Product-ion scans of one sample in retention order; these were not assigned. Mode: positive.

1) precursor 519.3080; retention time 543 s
strong (>30%): 108.0586 130.1263 179.1073 218.1995 277.1443 291.1625 291.1964 293.1804 296.2189 307.1445 309.2148 331.1907 335.2272 376.2446 392.2534 431.3080 449.2874 457.3017 457.3221 459.2868 461.2474 464.1661 466.3186 501.3405 501.3607 501.8381 502.3188 502.3745

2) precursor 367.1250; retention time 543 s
strong (>30%): 123.0849 124.0960 159.1205 163.0952 167.1223 198.9687 205.0916 219.1360 222.1240 255.0780 274.1640 327.1611 350.2261
medium (5-30%): 108.0439 114.0541 124.0816 134.0969 137.1013 165.0900 173.1308 199.1585 229.0878 235.1947 256.0942 287.1043 301.1092 327.1463 340.1966

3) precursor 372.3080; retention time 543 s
strong (>30%): 283.2658
medium (5-30%): 284.2687
weak (<5%): 81.0718 83.0867 97.1085 109.1001 121.1018 123.0853 132.0963 135.1198 147.1020 147.1125 149.1115 162.0239 165.0930 172.0908 175.0154 179.1060 183.1245 199.9132 203.1498 207.0647 235.1278 249.0568 254.2013 315.1892 329.2576 354.2422

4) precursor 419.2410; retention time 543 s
strong (>30%): 361.2376 419.2435
medium (5-30%): 105.0671 109.0999 111.0467 133.0933 133.1037 165.0991 173.1294 179.1080 191.1099 217.1388 247.1875 275.2056 285.1935 287.1779 302.1311 304.2264 307.1621 319.2276 331.2629 357.2888 374.2564 375.2905 378.2344 387.2675 401.2681 402.1770

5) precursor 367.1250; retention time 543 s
strong (>30%): 81.0683 95.0833 121.1051 137.0965 139.0762 152.1096 165.0116 179.1446 198.9644 243.0870 253.2020 296.1825 305.0475 327.1513 327.1767 331.1886 350.2153
medium (5-30%): 97.0724 121.0004 152.1525 167.0179 188.1070 208.1252 216.1915 269.1335 326.2023 332.2628 354.1757

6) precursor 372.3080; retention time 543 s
strong (>30%): 283.2638
medium (5-30%): 284.2661 284.2791
weak (<5%): 83.0927 90.0574 121.1080 133.0999 135.0753 137.0993 137.1304 149.1388 172.0579 201.1271 206.1526 216.1443 227.1378 229.2034 249.0552 254.1579 260.1282 261.1974 262.1810 273.2144 300.0298 331.2449 332.2599 336.2002 359.9213

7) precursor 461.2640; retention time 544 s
strong (>30%): 210.9213 379.1118 443.2811
medium (5-30%): 112.1183 119.0825 123.1195 163.0876 173.1462 191.1519 204.1759 208.1784 210.9329 220.1172 223.0917 225.1195 232.1694 251.9400 278.1933 304.6774 320.1598 339.2487 369.2262 381.1092 403.2449 405.2589 415.2841 444.2527 444.2898

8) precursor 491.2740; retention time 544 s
strong (>30%): 70.0747 107.0911 109.0688 123.0356 147.0515 251.1151 310.0085 333.2086 347.2540 361.2736 369.0991 403.2864 410.1339 415.9236 429.2847 429.3350 431.2823 432.2832 433.2440 433.2641 435.2288 438.2600 451.2520 455.3130 456.2704 459.3190 473.3137 473.3420

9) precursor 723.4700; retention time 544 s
strong (>30%): 583.4308 590.3820 611.2593 681.4160 715.8121
medium (5-30%): 119.0829 127.0750 180.1499 319.2740 327.1545 361.1303 391.2626 423.2354 425.1877 435.1005 482.4013 525.2790 557.8370 567.2107 582.4349 589.8797 613.3354 658.8227 674.4083 678.2938 679.0328 683.3228 706.4614

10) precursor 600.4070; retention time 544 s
strong (>30%): 101.0591
medium (5-30%): 117.0916 117.1003 159.1035 175.1356 217.1501 371.1901 413.1773 444.7155 529.6956 558.3263 569.7925 583.3027 600.4147
weak (<5%): 139.0789 151.1435 162.0995 217.1355 250.1425 275.1818 440.2931 450.3001 537.2183 542.2614 559.8825 570.3424 571.8003 584.3538

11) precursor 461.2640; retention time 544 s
strong (>30%): 85.0695 123.0830 204.1749 210.9208 364.1890 370.2853 374.2784 379.1101
medium (5-30%): 121.0974 152.1236 193.0894 205.1196 217.1988 231.1357 233.1759 260.1589 270.2061 275.1779 291.1516 326.1415 344.2263 363.1821 363.2048 365.2531 403.2608 421.2593 443.2706 443.2961

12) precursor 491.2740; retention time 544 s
strong (>30%): 123.0886 310.2503 429.3375 431.2695 433.2857 433.3026 445.2372 450.2820 451.2442 473.2765 473.3126 473.3441 474.3260
medium (5-30%): 123.0792 180.1400 233.1278 237.1498 245.1701 268.9886 302.8422 369.2848 407.2651 410.1151 430.2793 433.2558 450.2661 472.3393 474.2353

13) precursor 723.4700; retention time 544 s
strong (>30%): 227.1266 270.1128 333.1409 351.1911 367.1454 380.2493 389.2055 482.3368 492.7855 530.2581 548.2888 578.1885 582.4583 583.4258 583.4488 588.8380 590.3833 607.3442 613.4593 618.6393 618.9210 632.9069 634.3522 671.3109 685.3455 688.4172 705.3846 706.2209

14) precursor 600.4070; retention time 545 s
strong (>30%): 101.0595 101.0668
medium (5-30%): 112.1119 159.1081 175.1352 245.2019 305.1684 384.1429 455.8038 582.2820
weak (<5%): 115.0840 123.0871 151.1139 177.1053 179.1134 183.1614 195.0393 217.1467 277.1333 319.1936 321.2534 353.1691 456.2682 463.2137 467.2054 500.3160 562.8009 583.3275

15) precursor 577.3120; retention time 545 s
strong (>30%): 577.3076
medium (5-30%): 109.0938 209.1248 222.1116 248.1362 261.7922 263.1295 265.1335 331.2030 349.1646 353.2395 354.1852 363.2280 366.2257 389.1885 423.2076 423.6691 435.2032 435.2203 454.2643 463.3554 477.3203 502.3137 517.3318 532.3169 550.3476 559.3546 560.2429

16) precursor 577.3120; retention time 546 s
strong (>30%): 577.3043
medium (5-30%): 93.0689 109.0672 123.0777 135.0861 138.0866 147.1156 208.1151 239.0839 263.1524 283.1624 337.2646 349.1977 372.2091 375.2596 375.6862 381.0457 395.1716 406.1088 466.3336 489.3796 499.3166 517.3146 517.3419 518.3181 559.3645 560.3739 560.4056

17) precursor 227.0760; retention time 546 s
strong (>30%): 91.0548 128.0604 129.0699 143.0866 165.0725 166.0806 171.0844 171.1172
medium (5-30%): 91.0610 115.0556 127.0548 128.0673 141.0687 142.0771 142.0853 144.0923 152.0630 153.0732 156.0899 156.0971 157.1008 158.0725 158.0791 167.0882 171.0751 172.1183 181.1043 199.1081

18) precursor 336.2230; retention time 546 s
strong (>30%): 180.1024 181.0870 280.1933
medium (5-30%): 100.1112 125.0234 125.0970 137.0968 153.0932 182.0621 198.1121 224.1361 281.1991
weak (<5%): 83.0502 107.0876 109.1046 121.1090 147.1185 167.1503 168.1501 181.1098 182.0931 192.1460 199.1105 209.1577 211.0831 224.0966 276.1637 279.1894

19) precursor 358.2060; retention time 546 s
strong (>30%): 221.1200 235.1404 302.1709 302.1890
medium (5-30%): 102.0563 122.0680 124.0676 162.0639 169.1461 189.1268 195.1865 201.1032 203.0913 217.9272 219.1533 231.1434 244.1329 252.2726 261.1110 272.1358 276.1534 277.2779 287.1774 303.1723 312.2851 313.2885 317.2058 341.2138

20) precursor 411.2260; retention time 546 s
strong (>30%): 281.1186 337.1822
medium (5-30%): 81.0692 134.0988 135.1246 174.1009 174.1113 222.1080 225.1187 225.1283 235.1198 237.1355 238.1354 250.1832 251.1142 263.1010 263.1145 269.1184 282.1230 297.1190 305.1726 318.7443 319.1626 335.1644 370.2259 371.1715 375.2669 394.2478

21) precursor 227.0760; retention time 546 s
strong (>30%): 91.0548 128.0633 129.0696 143.0868 166.0791 171.1167
medium (5-30%): 105.0366 105.0771 115.0542 127.0582 129.0774 141.0707 142.0766 144.0906 153.0683 156.0954 157.0630 157.1022 158.0713 158.0806 165.0654 165.0750 167.0843 171.0744 171.0825 171.1270 181.1004 199.1113

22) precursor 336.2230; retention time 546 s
strong (>30%): 125.0253 180.1031 181.0873 280.1931
medium (5-30%): 100.1144 107.0864 123.0859 137.0972 142.0513 148.1237 153.0917 167.1443 168.1555 197.1222 198.1101 198.1197 199.1207 224.1217 224.1302 252.1655 281.1875 281.2010 336.2202
weak (<5%): 109.1018 165.1190 182.0918 193.1295 319.2261

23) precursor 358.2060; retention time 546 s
strong (>30%): 189.1322 220.1833 298.2838 302.1695 302.1805 312.2908 317.1821
medium (5-30%): 79.0560 84.0890 85.0654 102.0690 145.1070 158.1166 176.1542 178.1189 192.1430 195.1991 221.1154 221.1455 228.0530 260.2408 271.2123 277.2673 298.2680 301.1757 317.2028 340.1641 341.1893

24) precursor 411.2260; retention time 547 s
strong (>30%): 281.1180 282.1277 337.1782
medium (5-30%): 94.0748 95.0851 112.1112 125.1300 133.0735 158.9842 175.1122 191.1867 222.1087 223.1177 224.1558 225.1292 237.1248 263.1116 281.1378 319.1746 322.1605 331.1740 337.1908 338.1852 370.2108 371.1586 371.1825 371.2134 395.2363

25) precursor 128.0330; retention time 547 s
strong (>30%): 102.0471
medium (5-30%): 77.0426 78.0472 126.0451 126.0508
weak (<5%): 50.0101 76.0314 77.0374 87.0180 103.0493 126.0356

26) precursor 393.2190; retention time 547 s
strong (>30%): 193.1055 206.0960 263.1081 266.2495 293.2353 358.2402 375.3131 393.2222
medium (5-30%): 91.0493 95.0862 98.0256 136.0805 175.1578 189.0944 194.0925 213.1751 249.1644 264.1143 265.1355 291.1409 292.2387 293.1842 293.2257 294.2399 296.2573 348.3192 375.2903 376.1963

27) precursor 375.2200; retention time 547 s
strong (>30%): 97.1002 112.0851 120.0930 139.0823 148.1173 178.1306 185.0102 188.1501 189.1718 193.0922 197.1349 203.1511 209.1009 224.1530 235.2167 243.1869 249.1242 257.1579 277.1848 287.2433 292.2114 313.2528 317.1626 317.1827 317.2136 335.2258 357.2525 358.2579

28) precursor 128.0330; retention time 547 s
strong (>30%): 102.0464
medium (5-30%): 77.0409 78.0453 78.0530 101.0389 103.0603 126.0468
weak (<5%): 76.0324 76.0403 100.0282 101.9698 103.0436 103.0499 125.0417 125.8707 126.0393 126.0529

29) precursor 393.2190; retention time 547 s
strong (>30%): 196.1770 251.1456 291.1369 293.1786 293.2362 294.2369 375.2569 375.3023
medium (5-30%): 98.0296 107.0870 121.1003 134.1022 148.0893 171.1196 172.1314 173.1335 223.1589 226.1913 239.1940 266.2468 273.1906 279.1522 294.2535 297.1599 358.3293 375.2430 375.3241 393.2231

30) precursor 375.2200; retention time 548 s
strong (>30%): 123.0844 133.1124 137.0980 186.1486 219.1103 261.1460 287.2302 357.2386 357.2521
medium (5-30%): 111.0764 136.9940 147.0845 151.0891 152.1051 175.1496 192.1410 215.1365 219.0949 257.1865 272.1740 277.1862 282.2039 287.2417 288.2324 303.1860 317.1667 317.1852 319.1821

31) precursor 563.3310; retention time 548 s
strong (>30%): 135.0881 159.1230 183.0632 207.0990 224.1342 233.1822 248.1422 251.1338 263.1662 335.2135 364.1294 371.2635 374.2082 392.2497 393.2170 434.2397 450.2699 472.0887 490.9724 492.3055 503.3068 504.3465 514.8491 541.3300 543.3223 545.3040 545.3323 555.8184

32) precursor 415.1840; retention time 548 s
strong (>30%): 109.1037 121.0647 135.0163 165.0835 217.1289 226.1726 234.1475 234.1557 277.1422 280.1773 288.1586 291.0826 297.2979 306.2498 339.1974 355.2208 357.2011 357.2412 361.0204 371.2675 375.2133 375.2532 400.2932 403.2046
medium (5-30%): 121.0753 240.1467 357.1525 362.2090

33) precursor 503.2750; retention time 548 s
strong (>30%): 278.1730 278.1872 279.1779
medium (5-30%): 99.0897 103.0488 103.0797 113.0653 123.0889 123.1135 131.0670 150.0894 161.0957 167.1121 171.1181 177.1178 191.0941 209.0801 264.1589 279.2395 298.1538 363.1954 404.1938 443.2358 443.2963 463.1575 485.2858 485.3265 486.3760

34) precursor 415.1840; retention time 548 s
strong (>30%): 119.0849 123.0820 137.0817 149.1283 152.0755 177.0947 192.1503 203.1044 209.0618 217.1196 219.1082 235.1341 254.0669 261.1455 277.1354 281.1760 297.2737 321.1986 356.2501 357.2086 358.2156 375.2809 397.2451 398.2874
medium (5-30%): 162.0544 219.0959 221.1434 356.2346

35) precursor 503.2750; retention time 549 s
strong (>30%): 278.1781
medium (5-30%): 103.0416 123.0823 147.0622 279.1765 284.1903 366.2238 379.2135 422.1468 443.2848 485.3009 486.2799
weak (<5%): 137.0917 149.0978 166.0587 179.1236 196.1623 265.1671 277.1508 279.1990 348.2261 389.2220 410.2579 440.2729 441.3032 464.3357 475.2709 485.3157

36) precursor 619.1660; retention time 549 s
strong (>30%): 149.0265 207.0659
medium (5-30%): 149.0177 150.0295 189.0551 208.0846 247.0927 247.1048 339.0811 355.0777 355.0928 413.1300 435.2777 440.7366 537.3036 561.1383 574.8552
weak (<5%): 189.0677 208.0660 248.1029 290.1895 297.0529 339.0957 356.0850 366.1810 371.7869 553.3722 614.2891

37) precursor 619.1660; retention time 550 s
strong (>30%): 149.0241 207.0676
medium (5-30%): 125.1196 150.0245 182.2031 189.0556 202.1247 207.0814 208.0735 247.0964 339.0840 355.0878 356.0782 358.7111 393.2316 413.1214 428.8685 529.8092 559.3863 561.1543
weak (<5%): 121.0329 263.1254 419.2444 448.2481 453.1602 485.6635 507.5748 564.3051

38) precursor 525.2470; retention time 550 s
strong (>30%): 210.0862
medium (5-30%): 110.0354 138.0665 211.0886 309.1368 311.1451 525.2531
weak (<5%): 123.0406 123.0465 209.0825 237.1064 237.1197 238.1139 238.1252 239.1184 293.1858 310.1345 311.1619 312.1475 362.1575 392.2451 403.1976 425.2096 425.2249 478.2979 508.3351

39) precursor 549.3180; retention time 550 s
strong (>30%): 123.1169 164.1126 239.0819 272.1686 294.1460 311.1967 319.1578 321.1635 326.1946 335.2145 357.6985 363.2127 378.2076 383.1956 389.2596 394.1530 408.2390 411.2524 455.2671 487.3904 490.2892 490.3365 491.2957 492.3793 505.3172 509.2384 532.3703 541.3332

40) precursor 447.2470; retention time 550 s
strong (>30%): 121.1006 123.0817 147.0791 168.1529 206.1308 216.1139 247.9526 263.1555 263.1813 271.1590 277.1490 309.1585 309.2207 317.1747 320.2351 328.1665 370.2863 384.1893 387.2446 389.2677 401.2763 407.2216 407.2827 412.2569 429.2286 429.2586
medium (5-30%): 135.0827 277.1808

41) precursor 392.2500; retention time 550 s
strong (>30%): 149.1003 153.0661 161.1394 163.1163 193.1227 209.1206 219.1684 252.1519 265.1782 265.1936 266.1802 290.2066 332.2663 374.2636 392.2532
medium (5-30%): 97.0651 100.1137 112.1132 121.1002 133.0997 135.1188 139.0756 165.1275 234.1646 294.1663 308.2244 318.2208 319.1649

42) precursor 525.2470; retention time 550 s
strong (>30%): 210.0867
medium (5-30%): 110.0354 123.0408 138.0660 211.0901 309.1343 311.1446
weak (<5%): 101.0613 135.0878 138.0742 211.1029 238.1147 239.1282 310.1371 311.1566 312.1548 345.1971 425.2052 425.2234

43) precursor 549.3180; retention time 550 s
strong (>30%): 119.0854 123.1253 136.0851 139.0825 173.1792 191.1379 191.1470 221.1261 224.1032 244.1439 255.0804 280.1849 293.1740 314.1350 323.1870 340.7429 366.2645 367.2415 369.1758 380.2440 393.1794 399.2159 421.2350 468.4198 478.3562 490.2976 500.3104 514.3554

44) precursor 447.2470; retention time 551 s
strong (>30%): 235.1274 261.1502 277.1754 389.2696 447.2424
medium (5-30%): 112.0829 142.9472 149.1268 203.1052 217.1221 225.0759 235.1786 281.1378 284.1280 296.1229 310.2057 316.2427 317.2096 320.1957 352.1150 369.1896 385.2691 385.3299 387.2549 403.2477 406.1358 429.2894 430.3061

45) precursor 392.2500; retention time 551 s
strong (>30%): 100.1150 123.0858 163.0748 163.1116 165.0947 207.1882 210.1282 237.1115 237.1207 247.1870 265.1831 332.2587 392.2518
medium (5-30%): 81.0677 119.0927 137.1011 151.1130 165.1300 193.1203 193.1273 205.0770 219.1377 263.1747 263.2281 304.1710 319.2556 373.2307 375.2626

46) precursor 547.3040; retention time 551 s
strong (>30%): 278.1750
medium (5-30%): 103.0390 103.0738 103.0807 279.1754
weak (<5%): 80.0614 123.1195 130.0883 137.0577 147.1006 174.1122 221.1161 234.1947 250.1114 262.1914 317.1743 322.1943 323.2136 366.2173 366.2365 410.2494 446.2893 489.2906 489.3182 527.9476 529.3206 530.3042 532.6558

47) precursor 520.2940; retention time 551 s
strong (>30%): 319.1891 347.1940 351.2143 379.2119 380.2228
medium (5-30%): 179.1454 204.1436 291.1953 291.2045 294.2067 314.1453 333.1804 345.2181 348.1870 348.2052 351.1290 352.2246 377.2444 378.1275 383.2424 402.7467 411.2375 429.1761 443.2740 444.2745 460.3359 485.3062 503.3604

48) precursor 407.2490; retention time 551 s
strong (>30%): 67.0181 121.1055 123.0771 123.1180 319.2533 319.2670 345.2712 350.2253 389.2646 389.2882 390.2754 407.2474
medium (5-30%): 105.0760 171.0801 174.1501 176.1236 177.0882 179.0442 216.1021 261.1867 277.1209 298.1795 325.1530 348.2555 351.2023 359.3097 366.2469 367.1541

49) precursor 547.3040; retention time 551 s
strong (>30%): 278.1749
medium (5-30%): 103.0385 279.1800 322.2069 547.3044
weak (<5%): 103.0734 121.1035 123.0822 147.0661 191.0980 249.1264 309.8103 319.1639 321.1779 323.2007 366.2302 381.2261 410.2511 411.2537 427.2766 490.2649 494.3196 495.2613 512.3790 529.3605 529.3785 530.3431 530.3770

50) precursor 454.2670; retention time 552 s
strong (>30%): 313.2754
medium (5-30%): 282.2761 314.2773
weak (<5%): 71.0873 97.1042 107.0887 110.1099 117.0584 121.0990 122.0990 152.1214 155.0096 157.0999 184.0912 192.0475 206.1649 208.1674 214.0918 218.0690 282.2560 316.1801 339.1848 359.2161 372.1810 399.2674 419.2767 422.2007 425.3159

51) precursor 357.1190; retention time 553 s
strong (>30%): 159.1187 173.1314 177.1276 191.1410 191.1528 217.0742 219.1264 219.1357 251.1657
medium (5-30%): 85.0835 124.0309 133.1071 137.0609 142.0787 182.0760 188.1090 201.1257 203.1494 219.1659 220.1296 245.1557 259.2345 273.1487 286.1140 301.2235 312.1992 317.2587 339.2005

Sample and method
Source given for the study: cover crops
Preparation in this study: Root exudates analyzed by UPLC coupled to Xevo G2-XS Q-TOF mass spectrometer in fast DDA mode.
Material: root exudate
Project: CoverCrop RootExudates LCMS/MS DDA
Repository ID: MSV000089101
